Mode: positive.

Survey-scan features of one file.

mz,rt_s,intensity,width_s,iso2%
112.959,278,6.1e0,4,-
233.090,279,3.3e1,2,-
317.070,279,4.5e1,3,-
626.181,279,1.7e1,4,-
145.057,280,9.3e0,3,-
597.132,280,3.1e1,3,-
759.220,280,2.4e1,4,-
787.202,281,3.3e1,4,-
344.254,281,1.9e1,2,-
577.159,282,4.8e1,5,-
100.508,282,1.3e1,7,-
623.121,282,7.1e0,6,-
821.232,282,1.6e1,3,-
158.010,282,1.2e1,4,-
186.961,283,2.5e1,4,-
993.262,283,9.1e0,3,-
184.996,283,6.1e0,4,-
155.003,283,4.1e1,14,-
791.158,283,1.8e1,2,-
569.258,283,5.1e0,3,-
130.972,284,3.4e1,5,-
533.209,284,1.4e1,5,-
114.972,284,8.9e0,7,-
655.181,285,4.4e1,4,-
177.063,285,1.6e1,2,-
102.096,286,2.3e1,11,-
201.009,286,1.9e1,3,-
578.161,286,1.6e1,3,-
112.963,286,8.1e0,4,-
965.338,287,9.1e0,5,-
115.966,287,1.7e1,8,-
110.022,287,1.3e1,11,-
100.512,288,1.3e1,11,-
758.353,289,2.0e1,3,-
201.014,290,2.7e1,3,-
128.954,290,4.3e1,32,-
428.074,290,2.4e1,5,-
169.980,290,1.3e1,4,-
818.172,290,5.1e0,4,-
147.047,291,4.4e1,4,-
854.137,291,4.2e1,3,-
834.227,291,1.5e1,5,-
816.196,291,1.4e1,4,-
149.957,291,7.3e0,5,-
745.233,291,4.6e1,3,-
763.204,291,3.0e1,4,-
678.090,291,3.0e1,3,-
1596.317,291,2.1e1,3,-
211.136,292,2.1e1,5,-
195.070,292,1.2e1,3,-
177.059,292,4.5e1,2,-
793.191,292,3.6e1,6,-
413.070,292,3.2e1,3,-
413.578,292,2.5e1,3,-
399.066,292,8.1e0,3,-
1595.321,293,3.9e1,3,-
810.146,293,1.6e1,4,-
341.145,293,8.1e0,6,-
651.083,293,8.1e0,4,-
386.136,294,2.0e1,3,-
853.165,294,7.1e0,3,-
625.193,294,1.9e1,8,-
851.269,295,2.8e1,4,-
641.194,295,1.0e1,4,-
467.251,295,2.6e1,5,-
110.025,296,9.1e0,3,-
677.204,296,3.8e1,3,-
631.137,296,1.0e1,5,-
169.974,296,7.4e0,4,-
207.067,297,2.1e1,5,-
177.056,297,1.6e1,4,-
717.185,297,1.4e1,5,-
624.292,298,1.4e1,5,-
110.019,299,1.7e1,3,-
115.970,299,1.0e1,5,-
102.094,300,2.8e1,12,-
142.965,300,1.1e1,6,-
832.242,300,9.1e0,3,-
130.010,300,5.1e0,4,-
438.108,300,3.5e1,3,-
111.519,300,8.1e0,8,-
149.961,300,6.3e0,4,-
169.978,301,1.3e1,6,-
114.973,301,9.5e0,3,-
734.138,301,1.5e1,4,-
171.989,301,1.4e1,2,-
100.509,301,9.1e0,7,-
130.969,302,3.1e1,4,-
493.142,302,2.2e1,5,-
111.987,302,1.2e1,6,-
143.963,302,9.6e0,6,-
718.178,302,4.1e0,3,-
115.965,302,1.3e1,7,-
158.006,302,1.1e1,7,-
219.141,303,4.5e1,4,-
589.199,303,3.4e1,3,-
130.973,304,3.7e1,5,-
656.185,304,2.0e1,5,-
149.956,304,7.1e0,9,-
185.986,305,2.1e1,5,-
139.968,305,1.1e1,8,-
537.264,305,9.1e0,4,-
142.969,305,1.1e1,6,-
1071.336,306,2.3e1,7,-
834.195,306,1.0e1,6,-
478.122,306,1.8e1,3,-
186.961,308,3.4e1,6,-
393.207,308,2.4e1,3,-
763.183,308,1.1e1,2,-
241.889,308,7.1e0,7,-
594.276,308,2.8e1,6,-
201.011,308,2.7e1,5,-
133.107,308,2.1e1,3,-
553.264,309,2.8e1,6,-
115.968,309,1.7e1,12,-
111.987,309,1.7e1,6,-
803.207,309,4.0e1,7,-
182.986,309,3.4e1,4,-
169.977,309,1.3e1,4,-
836.185,309,6.1e0,2,-
640.206,311,3.1e1,4,-
171.997,311,8.0e0,3,-
1072.339,311,1.3e1,4,-
477.301,312,2.8e1,4,-
110.021,312,1.8e1,12,-
910.250,312,1.0e1,3,-
139.989,313,1.2e1,4,-
787.193,313,1.2e1,5,-
761.242,314,2.4e1,5,-
777.263,314,1.7e1,4,-
100.510,314,1.5e1,15,-
402.154,314,5.1e0,4,-
858.210,315,2.0e1,3,-
128.955,315,4.4e1,26,-
862.198,315,2.3e1,4,-
537.254,315,1.9e1,6,-
891.193,316,4.3e1,4,-
524.233,316,1.4e1,2,-
523.249,316,1.3e1,4,-
201.012,317,2.5e1,3,-
158.009,318,1.0e1,4,-
469.057,318,2.5e1,4,-
111.989,318,1.7e1,4,-
834.241,318,6.1e0,5,-
525.126,319,3.5e1,4,-
999.242,319,2.4e1,3,-
1009.210,319,1.0e1,4,-
799.175,320,2.8e1,4,-
351.074,320,3.2e1,4,-
799.189,320,3.1e1,4,-
143.967,320,9.1e0,9,-
215.193,321,1.3e1,2,-
771.227,321,1.5e1,3,-
139.967,322,1.0e1,7,-
467.244,322,1.1e1,3,-
705.696,323,1.9e1,5,-
713.213,323,7.1e0,5,-
130.970,323,4.8e1,15,-
835.268,323,3.4e1,3,-
143.961,323,1.1e1,5,-
706.709,324,5.1e0,4,-
705.185,324,2.5e1,3,-
156.972,324,1.0e1,5,-
945.634,324,5.2e0,6,-
107.079,325,6.1e0,6,-
111.522,325,8.1e0,8,-
102.094,326,3.0e1,30,-
1102.392,326,7.1e0,4,-
149.029,327,1.3e1,3,-
142.965,328,1.4e1,5,-
291.202,328,1.2e1,4,-
1086.308,328,7.1e0,3,-
155.000,329,3.8e1,8,-
175.153,329,3.7e1,4,-
949.996,329,7.1e0,4,-
182.986,329,2.9e1,5,-
158.005,329,9.1e0,3,-
744.223,330,4.5e1,5,-
339.090,330,1.6e1,3,-
112.973,330,9.4e0,4,-
745.210,330,4.4e1,3,-
776.198,331,1.9e1,3,-
705.201,331,1.1e1,5,-
829.192,331,1.0e1,5,-
149.951,331,7.1e0,5,-
155.004,331,4.2e1,3,-
331.086,331,3.6e1,3,-
775.175,331,1.8e1,4,-
514.150,332,2.9e1,4,-
211.136,332,4.1e1,4,-
177.057,332,1.3e1,5,-
762.232,332,9.1e0,7,-
182.983,333,2.4e1,3,-
491.128,333,1.2e1,4,-
517.155,333,1.1e1,2,-
128.954,334,4.1e1,13,-
172.005,334,9.0e0,5,-
317.254,334,3.2e1,4,-
429.178,334,1.5e1,5,-
158.009,334,7.1e0,3,-
185.985,336,1.8e1,7,-
112.019,337,2.5e1,11,-
110.021,337,2.4e1,4,-
142.964,338,1.1e1,6,-
720.211,338,3.5e1,6,-
519.255,338,1.4e1,3,-
293.228,338,7.6e0,4,-
186.960,339,2.8e1,4,-
139.966,339,1.3e1,6,-
139.033,339,6.1e0,4,-
771.253,340,2.2e1,3,-
339.090,340,5.1e0,2,-
102.094,340,2.6e1,8,-
110.024,340,1.5e1,6,-
241.892,340,9.9e0,8,-
111.521,340,9.1e0,6,-
114.971,341,1.0e1,6,-
567.177,341,4.5e1,4,-
741.197,341,1.5e1,4,-
112.963,341,8.4e0,4,-
815.229,341,7.1e0,4,-
155.001,342,3.1e1,3,-
169.978,342,1.4e1,3,-
130.969,343,3.8e1,16,-
115.966,346,1.7e1,4,-
201.010,348,3.6e1,11,-
182.986,350,2.5e1,4,-
989.297,350,1.5e1,3,-
1054.794,351,1.5e1,4,-
155.005,351,4.2e1,9,-
847.233,352,3.9e1,5,-
102.094,352,2.5e1,6,-
143.963,352,1.1e1,8,-
159.962,352,8.4e0,6,-
984.938,353,1.5e1,3,-
113.022,354,6.1e0,6,-
186.965,356,2.7e1,12,-
358.150,356,1.4e1,5,-
818.233,356,3.3e1,2,-
115.969,356,1.8e1,10,-
111.984,356,1.7e1,5,-
185.987,357,1.9e1,4,-
1428.994,357,1.0e1,3,-
110.021,358,1.9e1,7,-
130.972,358,4.4e1,23,-
201.014,358,3.0e1,17,-
1051.884,358,1.2e1,5,-
114.972,358,1.1e1,9,-
155.000,359,3.8e1,5,-
169.980,360,1.9e1,5,-
112.019,361,3.0e1,11,-
186.962,361,3.0e1,4,-
112.964,362,8.3e0,6,-
126.956,362,6.3e0,5,-
775.217,362,4.5e1,3,-
111.523,363,8.1e0,7,-
110.020,364,1.8e1,4,-
241.892,364,1.1e1,4,-
765.198,364,7.1e0,3,-
353.095,364,2.3e1,5,-
331.091,365,1.7e1,4,-
671.205,366,1.9e1,4,-
690.215,367,4.3e1,5,-
629.138,367,2.8e1,4,-
154.999,367,3.6e1,5,-
159.970,368,1.1e1,12,-
301.097,369,2.3e1,5,-
184.983,370,1.2e1,3,-
143.961,370,9.6e0,4,-
258.881,370,6.1e0,5,-
102.095,371,2.5e1,14,-
177.057,371,7.1e0,4,-
155.005,372,4.4e1,10,-
112.017,372,2.7e1,9,-
115.965,373,1.6e1,6,-
111.520,373,8.4e0,13,-
149.956,374,8.6e0,8,-
141.006,374,6.7e0,4,-
689.210,376,4.3e1,7,-
182.985,376,3.3e1,13,-
111.989,376,2.2e1,11,-
102.095,376,3.0e1,14,-
161.136,377,4.7e1,5,-
399.205,377,4.4e1,3,-
301.260,378,3.5e1,4,-
197.158,379,2.7e1,4,-
112.965,379,6.1e0,3,-
169.985,382,1.6e1,6,-
142.965,382,9.2e0,4,-
779.231,383,3.7e1,5,-
764.252,383,3.0e1,4,-
832.152,383,2.7e1,7,-
100.513,383,1.7e1,5,-
185.986,383,1.6e1,6,-
186.963,383,3.0e1,6,-
177.058,383,2.5e1,4,-
110.019,383,2.0e1,7,-
600.345,383,1.9e1,4,-
1575.520,384,1.1e1,5,-
600.332,384,1.0e1,5,-
574.171,384,1.5e1,3,-
556.158,385,3.5e1,5,-
112.020,385,2.9e1,23,-
1460.770,385,1.0e1,3,-
100.510,385,1.3e1,6,-
749.221,385,1.2e1,4,-
111.990,386,1.6e1,9,-
166.091,387,1.2e1,3,-
172.000,387,1.1e1,4,-
199.988,387,5.1e0,4,-
102.095,389,2.9e1,12,-
171.993,389,9.0e0,3,-
114.973,390,1.4e1,6,-
158.006,390,1.1e1,12,-
143.968,391,1.3e1,3,-
111.523,391,8.3e0,7,-
115.968,393,2.1e1,14,-
113.015,393,7.1e0,8,-
137.967,394,6.1e0,4,-
158.009,395,1.5e1,4,-
549.313,396,4.4e1,7,-
271.205,396,2.2e1,3,-
142.969,396,1.2e1,5,-
131.973,396,7.1e0,3,-
153.005,397,6.1e0,4,-
243.912,397,5.1e0,5,-
801.304,398,9.8e0,5,-
171.998,398,1.3e1,8,-
113.023,398,1.0e1,5,-
169.979,399,1.8e1,4,-
201.008,399,2.5e1,6,-
139.994,399,1.3e1,7,-
145.934,399,9.1e0,5,-
155.978,399,6.1e0,5,-
140.998,400,8.1e0,4,-
112.518,400,6.1e0,4,-
100.015,400,5.1e0,4,-
100.511,400,2.1e1,16,-
112.021,401,2.9e1,14,-
155.001,401,4.2e1,8,-
100.016,403,6.0e0,6,-
158.008,403,1.2e1,5,-
129.962,404,4.1e0,6,-
142.971,405,1.3e1,6,-
111.525,405,1.2e1,6,-
145.942,405,1.1e1,4,-
156.999,405,6.1e0,4,-
139.997,406,1.1e1,3,-
182.987,407,3.7e1,7,-
102.094,408,2.4e1,4,-
186.963,409,3.3e1,6,-
169.982,409,2.1e1,3,-
155.003,409,4.5e1,5,-
115.966,409,1.7e1,10,-
111.987,410,2.3e1,7,-
149.953,410,8.1e0,3,-
141.001,411,9.0e0,4,-
303.897,411,7.1e0,3,-
139.991,412,1.4e1,5,-
137.993,412,6.1e0,11,-
114.966,413,5.1e0,6,-
155.004,414,4.0e1,7,-
100.510,414,2.0e1,7,-
102.092,414,2.0e1,4,-
112.963,414,1.2e1,3,-
201.015,415,3.8e1,4,-
144.984,415,6.1e0,5,-
185.989,416,1.9e1,8,-
127.972,416,8.1e0,6,-
140.993,416,6.9e0,4,-
111.988,416,2.2e1,5,-
137.985,417,7.9e0,5,-
111.519,418,1.0e1,3,-
171.996,418,8.8e0,6,-
130.009,418,6.1e0,5,-
100.019,418,5.9e0,6,-
327.118,419,7.1e0,3,-
652.214,419,1.2e1,4,-
581.311,420,9.1e0,4,-
275.894,420,5.1e0,4,-
102.094,421,2.7e1,33,-
139.990,421,1.4e1,8,-
112.520,422,9.1e0,5,-
143.963,422,1.8e1,4,-
169.983,422,1.6e1,5,-
601.328,423,3.1e1,5,-
182.988,424,3.6e1,15,-
332.084,424,2.5e1,5,-
158.008,424,1.3e1,2,-
111.521,425,9.1e0,5,-
128.957,425,4.5e1,13,-
186.962,426,3.3e1,13,-
213.158,427,3.8e1,3,-
387.159,427,2.8e1,5,-
716.387,427,1.8e1,4,-
603.431,427,1.6e1,4,-
158.012,427,9.1e0,2,-
679.438,428,3.3e1,4,-
135.121,428,3.0e1,3,-
709.381,428,1.3e1,3,-
